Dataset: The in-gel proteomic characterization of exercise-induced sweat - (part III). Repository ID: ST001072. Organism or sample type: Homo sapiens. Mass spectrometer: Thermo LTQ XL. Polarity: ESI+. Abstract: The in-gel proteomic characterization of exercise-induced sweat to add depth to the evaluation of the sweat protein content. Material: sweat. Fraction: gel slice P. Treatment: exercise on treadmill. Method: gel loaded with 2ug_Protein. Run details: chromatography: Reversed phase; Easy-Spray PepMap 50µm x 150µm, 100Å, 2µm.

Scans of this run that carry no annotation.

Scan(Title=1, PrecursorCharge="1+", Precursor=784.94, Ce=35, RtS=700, msms=[(339.11, 22), (501.06, 12), (597.07, 16), (600.94, 17), (618.73, 19), (671.36, 22), (690.48, 90), (691.10, 100), (708.56, 67), (759.08, 17)])

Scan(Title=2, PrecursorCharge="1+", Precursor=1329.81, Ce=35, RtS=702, msms=[(1100.59, 20), (1114.97, 25), (1140.88, 25), (1214.89, 27), (1215.73, 23), (1216.69, 17), (1234.87, 100), (1235.93, 57), (1253.78, 21), (1310.55, 23)])

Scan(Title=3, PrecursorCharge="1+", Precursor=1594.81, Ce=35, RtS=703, msms=[(1240.95, 23), (1328.91, 13), (1334.35, 18), (1406.42, 31), (1407.03, 82), (1480.54, 37), (1499.10, 48), (1500.60, 100), (1518.94, 12), (1585.30, 12)])

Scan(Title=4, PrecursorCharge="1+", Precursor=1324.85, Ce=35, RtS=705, msms=[(970.95, 3), (1064.72, 14), (1136.81, 21), (1154.49, 4), (1158.79, 4), (1228.55, 3), (1230.07, 15), (1230.87, 100), (1248.82, 34), (1249.86, 6)])

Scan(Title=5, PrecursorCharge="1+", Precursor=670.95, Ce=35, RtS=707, msms=[(410.97, 11), (493.03, 12), (505.07, 8), (556.82, 18), (576.96, 100), (593.76, 16), (594.77, 58), (626.41, 10), (652.27, 14), (652.98, 25)])

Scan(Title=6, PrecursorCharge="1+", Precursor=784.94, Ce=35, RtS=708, msms=[(562.06, 6), (563.19, 8), (599.49, 7), (614.82, 8), (670.66, 10), (690.74, 100), (707.73, 9), (708.60, 18), (740.72, 6), (784.83, 11)])

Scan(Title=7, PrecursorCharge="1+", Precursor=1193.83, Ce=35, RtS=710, msms=[(1006.09, 15), (1023.89, 8), (1078.93, 14), (1079.63, 12), (1098.74, 18), (1099.92, 100), (1117.39, 5), (1133.45, 9), (1158.96, 15), (1193.97, 8)])

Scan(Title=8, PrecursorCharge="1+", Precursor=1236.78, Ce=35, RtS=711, msms=[(976.75, 4), (990.59, 10), (1008.90, 8), (1048.67, 20), (1086.89, 8), (1104.48, 9), (1119.59, 4), (1121.88, 4), (1122.74, 11), (1142.77, 100)])

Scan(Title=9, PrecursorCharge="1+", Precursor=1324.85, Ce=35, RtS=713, msms=[(1064.48, 7), (1065.08, 13), (1136.87, 25), (1188.77, 5), (1210.58, 7), (1230.02, 18), (1230.80, 100), (1248.08, 5), (1248.86, 31), (1249.83, 6)])

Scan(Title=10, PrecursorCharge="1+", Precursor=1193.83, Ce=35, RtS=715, msms=[(722.71, 22), (783.15, 15), (933.80, 11), (1005.02, 17), (1026.81, 25), (1078.80, 19), (1097.49, 19), (1098.63, 44), (1099.68, 100), (1175.87, 19)])

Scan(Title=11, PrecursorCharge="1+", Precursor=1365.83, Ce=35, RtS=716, msms=[(1084.94, 16), (1106.85, 14), (1178.80, 23), (1179.89, 13), (1253.11, 11), (1270.80, 7), (1272.60, 100), (1273.76, 35), (1290.72, 18), (1291.57, 9)])

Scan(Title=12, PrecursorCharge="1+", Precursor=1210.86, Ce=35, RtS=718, msms=[(928.85, 5), (950.69, 12), (1002.76, 4), (1022.24, 4), (1022.85, 13), (1044.84, 6), (1096.15, 5), (1116.13, 10), (1116.83, 100), (1134.50, 14)])
